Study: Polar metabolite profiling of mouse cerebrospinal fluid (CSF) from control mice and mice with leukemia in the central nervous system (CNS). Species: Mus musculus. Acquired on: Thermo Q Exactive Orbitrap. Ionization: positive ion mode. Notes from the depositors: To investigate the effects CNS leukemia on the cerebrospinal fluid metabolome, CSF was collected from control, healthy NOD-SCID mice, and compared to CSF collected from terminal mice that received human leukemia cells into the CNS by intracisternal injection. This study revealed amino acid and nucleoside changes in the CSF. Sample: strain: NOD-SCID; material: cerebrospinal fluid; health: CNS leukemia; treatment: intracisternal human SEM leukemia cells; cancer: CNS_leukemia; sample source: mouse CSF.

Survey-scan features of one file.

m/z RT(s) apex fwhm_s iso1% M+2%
264.195 204 3.6e5 64 - -
185.077 204 3.6e5 13 - -
397.141 204 3.5e5 11 - -
407.182 204 3.2e5 10 - -
351.144 204 3.1e5 11 - -
355.144 204 2.4e5 16 - -
199.060 204 2.2e5 8 - -
308.123 204 1.9e5 18 - -
430.125 205 2.0e6 29 22 36
294.098 205 7.4e5 8 - -
185.080 205 6.2e5 14 - -
199.071 205 4.6e5 33 - -
242.113 205 3.8e5 33 - -
303.070 205 3.3e5 25 - -
458.129 207 1.0e6 10 - -
353.159 207 8.8e5 13 - -
264.125 207 8.7e5 30 - -
300.091 207 8.6e5 13 - -
325.128 207 8.3e5 13 - -
362.124 207 5.8e5 14 - -
241.118 207 5.5e5 35 - -
309.098 207 5.5e5 10 - -
501.168 207 5.0e5 11 - -
273.107 207 4.9e5 62 - -
447.103 207 4.7e5 11 - -
371.060 207 3.4e5 17 - -
255.033 207 3.1e5 8 - -
324.108 207 3.0e5 10 - -
106.086 207 2.7e5 14 - -
374.108 207 2.7e5 6 - -
408.166 207 2.5e5 6 - -
351.117 207 2.3e5 19 - -
440.147 207 2.3e5 21 - -
330.118 207 2.2e5 19 - -
168.079 207 1.9e5 13 - -
208.081 208 2.4e6 16 - -
88.076 208 2.1e6 32 - -
207.073 208 1.5e6 16 - -
272.060 208 1.1e6 14 - -
430.098 208 1.0e6 11 - -
311.086 208 9.5e5 38 - -
127.082 208 9.1e5 14 - -
336.128 208 8.9e5 21 - -
429.101 208 5.6e5 11 - -
365.112 208 5.2e5 11 - -
457.133 208 4.7e5 10 - -
170.044 208 4.2e5 32 - -
292.119 208 3.5e5 11 - -
272.112 208 3.4e5 16 - -
298.111 208 3.4e5 49 - -
325.119 208 3.3e5 16 - -
261.107 208 3.1e5 17 - -
398.108 208 3.0e5 16 - -
662.019 208 2.9e5 17 - -
337.177 208 2.8e5 8 - -
288.069 208 2.8e5 19 - -
445.160 208 2.7e5 24 - -
115.123 208 2.7e5 84 - -
341.115 208 2.7e5 21 - -
126.066 208 2.7e5 35 - -
299.094 208 2.4e5 10 - -
371.125 208 2.3e5 11 - -
185.082 210 1.8e6 25 - -
258.096 210 7.8e5 40 - -
285.125 210 7.6e5 13 - -
116.070 210 5.6e5 29 - -
505.980 210 4.6e5 24 - -
415.114 210 4.2e5 14 - -
375.108 210 4.1e5 11 - -
152.070 210 3.9e5 54 - -
258.116 210 3.5e5 33 - -
263.069 210 2.9e5 16 - -
421.316 210 2.7e5 17 - -
412.125 210 2.7e5 43 - -
415.151 210 2.5e5 8 - -
249.144 210 2.3e5 24 - -
219.097 210 2.2e5 16 - -
120.068 212 1.5e6 17 - -
113.076 212 1.3e6 5 - -
289.065 212 1.0e6 21 - -
154.061 212 9.6e5 22 - -
141.004 212 8.9e5 16 - -
226.118 212 8.6e5 87 - -
127.091 212 7.7e5 27 - -
475.011 212 7.3e5 22 - -
128.083 212 7.0e5 30 - -
376.165 212 3.9e5 16 - -
137.034 212 3.7e5 21 - -
259.128 212 3.6e5 56 - -
210.092 212 3.5e5 17 - -
426.140 212 3.3e5 10 - -
112.050 212 3.2e5 21 - -
167.074 212 3.1e5 27 - -
254.065 212 3.0e5 72 - -
204.123 212 3.0e5 57 - -
229.098 212 2.6e5 13 - -
160.133 212 2.6e5 17 - -
326.133 212 1.9e5 10 - -
74.098 212 1.9e5 16 - -
158.118 212 1.8e5 13 - -
271.109 213 1.8e6 11 - -
169.060 213 1.7e6 21 - -
113.066 213 1.4e6 14 - -
222.097 213 1.1e6 25 - -
192.081 213 5.8e5 19 - -
186.089 215 2.3e6 24 - -
185.083 215 2.0e6 22 - -
377.162 215 1.5e6 17 22 -
305.141 215 7.9e5 14 - -
422.976 215 5.2e5 48 - -
112.112 215 4.6e5 22 - -
476.004 215 4.6e5 25 - -
185.105 215 4.6e5 30 - -
127.050 215 4.1e5 13 - -
154.073 215 2.5e5 17 - -
113.074 216 2.1e6 17 - -
113.103 216 1.0e6 8 - -
185.159 216 7.0e5 11 - -
298.091 216 6.7e5 32 - -
286.103 216 6.0e5 21 - -
113.085 216 3.4e5 13 - -
113.060 216 3.3e5 17 - -
157.078 216 3.2e5 11 - -
82.052 216 3.0e5 17 - -
127.058 216 2.9e5 13 - -
108.044 216 2.2e5 8 - -
113.064 218 1.1e6 11 - -
137.046 218 9.2e5 19 - -
113.076 218 8.5e5 17 - -
113.064 218 4.9e5 24 - -
113.078 218 4.9e5 19 - -
560.041 218 3.9e5 56 - -
498.879 218 3.6e5 24 - -
910.847 218 2.9e5 16 - -
229.154 218 2.0e5 25 - -
297.107 219 2.3e6 65 - -
211.088 219 1.1e6 24 - -
238.071 219 5.9e5 16 - -
245.065 219 4.4e5 24 - -
303.118 219 3.0e5 46 - -
284.123 219 2.7e5 24 - -
404.081 219 2.4e5 21 - -
905.891 219 2.4e5 14 - -
263.075 219 2.1e5 11 - -
388.253 219 2.0e5 11 - -
277.081 219 1.8e5 24 - -
216.019 219 1.8e5 14 - -
466.906 221 2.4e6 25 17 21
256.081 221 1.6e6 29 - -
873.920 221 1.4e6 30 - -
315.118 221 1.2e6 27 - -
482.904 221 1.2e6 25 16 17
312.129 221 1.1e6 21 - -
878.875 221 1.0e6 19 49 36
151.061 221 6.8e5 11 - -
875.917 221 5.1e5 29 - -
289.072 221 4.3e5 8 - -
377.144 221 3.0e5 22 - -
186.123 221 2.4e5 67 - -
289.091 221 2.2e5 21 - -
80.049 221 1.9e5 19 - -
193.061 221 1.8e5 13 - -
157.072 221 1.8e5 22 - -
323.103 223 2.0e6 10 16 -
248.076 223 1.2e6 17 - -
113.038 223 1.1e6 10 - -
291.070 223 1.1e6 48 - -
145.072 223 8.2e5 19 - -
251.083 223 6.4e5 11 - -
156.076 223 5.5e5 19 - -
322.108 223 4.8e5 6 - -
846.903 223 4.6e5 30 43 -
173.044 223 4.3e5 17 - -
283.103 223 4.1e5 14 - -
278.144 223 4.0e5 29 - -
184.181 223 3.7e5 32 - -
110.079 223 3.6e5 25 - -
123.040 223 3.3e5 27 - -
387.055 223 3.3e5 29 - -
157.060 223 3.2e5 21 - -
211.140 223 3.1e5 56 - -
86.096 223 2.7e5 21 - -
128.092 223 2.4e5 10 - -
138.066 223 1.9e5 16 - -
369.092 224 3.3e5 67 - -
572.008 224 3.0e5 21 - -
182.117 226 4.6e5 17 - -
523.954 226 2.0e5 22 - -
191.048 226 1.9e5 13 - -
141.102 227 5.7e5 16 - -
874.923 227 5.2e5 33 - -
229.064 227 4.7e5 17 - -
342.081 227 4.1e5 27 - -
359.108 227 3.8e5 40 - -
198.087 227 2.6e5 16 - -
393.285 227 2.2e5 29 - -
344.227 227 1.6e5 14 - -
112.095 227 1.4e5 17 - -
99.055 229 2.0e6 16 - -
115.039 229 1.8e6 21 - -
127.050 229 1.0e6 16 - -
268.049 229 6.9e5 13 - -
113.023 229 5.8e5 11 - -
170.092 229 5.0e5 27 - -
395.088 229 5.0e5 11 - -
286.072 229 4.2e5 11 - -
375.091 229 4.2e5 24 - -
392.287 229 4.1e5 110 - -
157.030 229 3.3e5 11 - -
382.069 229 2.9e5 40 - -
252.034 229 2.3e5 13 - -
459.974 229 2.1e5 38 - -
168.113 229 2.0e5 17 - -
400.243 229 2.0e5 38 - -
150.055 231 1.4e6 24 - -
121.039 231 1.0e6 27 - -
241.092 231 6.3e5 21 - -
125.082 231 6.0e5 14 - -
301.102 231 5.8e5 127 - -
345.080 231 4.2e5 43 - -
196.079 231 2.8e5 38 - -
152.082 231 2.4e5 22 - -
390.046 231 2.4e5 8 - -
300.088 231 2.3e5 8 - -
96.044 231 2.1e5 8 - -
228.159 231 1.9e5 13 - -
124.076 231 1.8e5 6 - -
272.112 231 1.7e5 17 - -
122.060 231 1.6e5 8 - -
235.007 232 7.0e5 17 - -
158.190 232 6.9e5 19 - -
268.117 232 3.5e5 44 - -
357.128 232 2.3e5 49 - -
260.123 232 2.2e5 13 - -
276.180 232 1.7e5 11 - -
313.054 232 1.5e5 11 - -
217.089 232 1.3e5 11 - -
197.055 234 3.6e5 14 - -
260.112 234 2.0e5 54 - -
194.084 234 2.0e5 13 - -
296.075 234 1.8e5 78 - -
211.107 234 1.7e5 13 - -
158.117 234 1.4e5 13 - -
231.097 235 1.7e6 48 10 -
404.118 235 7.4e5 41 - -
226.071 235 5.4e5 89 - -
187.060 235 4.8e5 17 - -
200.103 235 3.4e5 16 - -
228.105 235 2.2e5 29 - -
136.039 235 2.2e5 79 - -
265.081 235 2.1e5 40 - -
383.217 235 2.0e5 35 - -
127.058 235 2.0e5 27 - -
353.097 235 1.7e5 11 - -
229.118 237 8.1e5 59 - -
328.102 237 3.1e5 71 - -
225.123 237 2.3e5 36 - -
175.082 237 2.2e5 13 - -
215.055 237 1.8e5 17 - -
215.074 237 1.6e5 8 - -
157.133 237 1.4e5 27 - -
236.102 237 1.3e5 16 - -
151.086 238 9.5e5 74 - -
172.054 238 7.8e5 17 - -
160.133 238 7.7e5 25 - -
155.045 238 6.0e5 73 - -
189.087 238 5.5e5 25 - -
257.094 238 3.5e5 24 - -
248.112 238 3.3e5 54 - -
245.149 238 2.5e5 33 - -
312.118 238 2.0e5 49 - -
232.117 238 1.6e5 30 - -
240.086 240 1.4e6 21 - -
257.058 240 3.0e5 14 - -
178.050 240 1.8e5 11 - -
272.123 240 1.6e5 36 - -
127.012 240 1.6e5 10 - -
104.070 242 2.2e6 32 - -
114.055 242 1.3e6 29 - -
172.066 242 7.9e5 13 - -
257.087 242 7.0e5 17 - -
302.086 242 4.4e5 57 - -
268.103 242 4.0e5 14 - -
214.107 242 3.1e5 33 - -
172.120 242 3.0e5 17 - -
275.075 242 2.6e5 24 - -
210.076 242 2.2e5 49 - -
233.085 242 2.0e5 41 - -
412.936 242 1.8e5 25 - -
140.082 242 1.8e5 36 - -
206.092 242 1.6e5 24 - -
158.154 242 1.6e5 21 - -
240.069 242 1.5e5 14 - -
241.150 243 5.2e5 48 - -
446.003 243 4.6e5 29 - -
247.081 243 3.8e5 36 - -
301.138 243 3.1e5 30 - -
217.081 245 1.3e6 54 - -
284.060 245 2.1e5 16 - -
156.102 245 1.6e5 16 - -
252.107 246 1.0e6 24 - -
172.068 246 9.0e5 17 - -
173.057 246 5.3e5 17 - -
445.951 246 4.9e5 38 - -
155.053 246 3.9e5 22 - -
232.027 246 3.5e5 17 - -
172.002 246 2.5e5 16 - -
352.065 246 2.4e5 24 - -
198.057 246 2.4e5 17 - -
180.102 246 1.9e5 21 - -
193.133 246 1.5e5 11 - -
159.113 246 1.5e5 27 - -
448.975 248 1.5e6 67 - -
341.097 248 1.2e6 84 21 -
410.939 248 9.9e5 65 - -
214.090 248 8.8e5 54 - -
258.073 248 7.3e5 65 - -
449.968 248 4.4e5 46 - -
172.070 248 3.6e5 22 - -
214.118 248 3.2e5 67 - -
171.999 248 3.1e5 17 - -
250.037 248 3.0e5 17 - -
164.082 248 2.1e5 25 - -
326.086 248 1.8e5 35 - -
816.929 250 4.3e5 143 - -
206.083 250 2.7e5 29 - -
74.060 251 2.0e6 14 - -
112.050 251 1.0e6 19 - -
413.137 251 6.7e5 24 21 -
168.113 251 2.9e5 11 - -
257.187 251 2.7e5 29 - -
325.130 251 1.8e5 14 - -
167.045 251 1.7e5 24 - -
191.164 251 1.4e5 41 - -
216.099 251 1.2e5 10 - -
138.055 253 2.1e6 14 12 24
259.081 253 1.6e6 74 14 -
143.074 253 1.0e6 22 - -
257.062 253 8.5e5 67 - -
260.076 253 7.0e5 71 - -
258.108 253 5.6e5 22 - -
234.133 253 4.7e5 43 - -
180.076 253 2.3e5 17 - -
218.065 253 1.9e5 46 - -
814.932 254 2.0e6 155 35 -
841.947 254 1.0e6 46 37 -
118.050 254 4.3e5 36 - -
355.074 254 3.6e5 14 - -
143.034 254 2.4e5 10 - -
124.076 254 2.2e5 25 - -
184.097 254 1.8e5 22 - -
189.123 254 1.7e5 25 - -
228.092 254 1.4e5 27 - -
445.945 256 5.4e5 68 - -
143.127 256 4.3e5 13 - -
282.060 256 3.9e5 32 - -
331.129 256 3.6e5 13 - -
221.058 256 3.1e5 22 - -
380.097 256 2.6e5 19 - -
265.062 256 2.0e5 25 - -
164.055 256 1.5e5 16 - -
203.055 257 1.9e6 25 - -
163.079 257 8.9e5 41 - -
185.044 257 7.0e5 25 - -
143.062 257 1.7e5 14 - -
143.096 257 1.2e5 17 - -
869.942 259 2.2e5 73 - -
262.200 261 5.3e5 11 - -
300.071 261 5.2e5 30 - -
139.039 261 3.6e5 60 - -
238.092 261 3.4e5 25 - -
570.047 261 3.2e5 21 - -
119.060 261 2.5e5 32 - -
143.092 261 2.3e5 17 - -
296.112 261 2.0e5 27 - -
112.063 261 2.0e5 8 - -
324.118 261 1.6e5 19 - -
79.029 261 1.3e5 8 - -
271.092 262 1.1e6 43 - -
287.075 262 9.4e5 11 - -
145.085 262 8.9e5 22 - -
215.066 262 5.2e5 57 - -
602.019 262 4.7e5 16 - -
261.107 262 3.4e5 38 - -
269.076 262 2.9e5 17 - -
175.107 262 2.6e5 41 - -
126.066 262 2.5e5 27 - -
256.967 262 2.3e5 38 - -
295.120 262 2.0e5 9 - -
285.053 262 1.4e5 9 - -
112.039 264 1.6e6 22 - -
143.087 264 1.5e6 22 - -
117.085 264 1.4e6 5 - -
157.049 264 9.1e5 21 - -
250.179 264 2.2e5 32 - -
269.065 264 1.8e5 27 - -
401.082 264 1.6e5 33 - -
94.052 264 1.5e5 14 - -
143.086 265 1.1e6 24 - -
143.128 265 4.5e5 9 - -
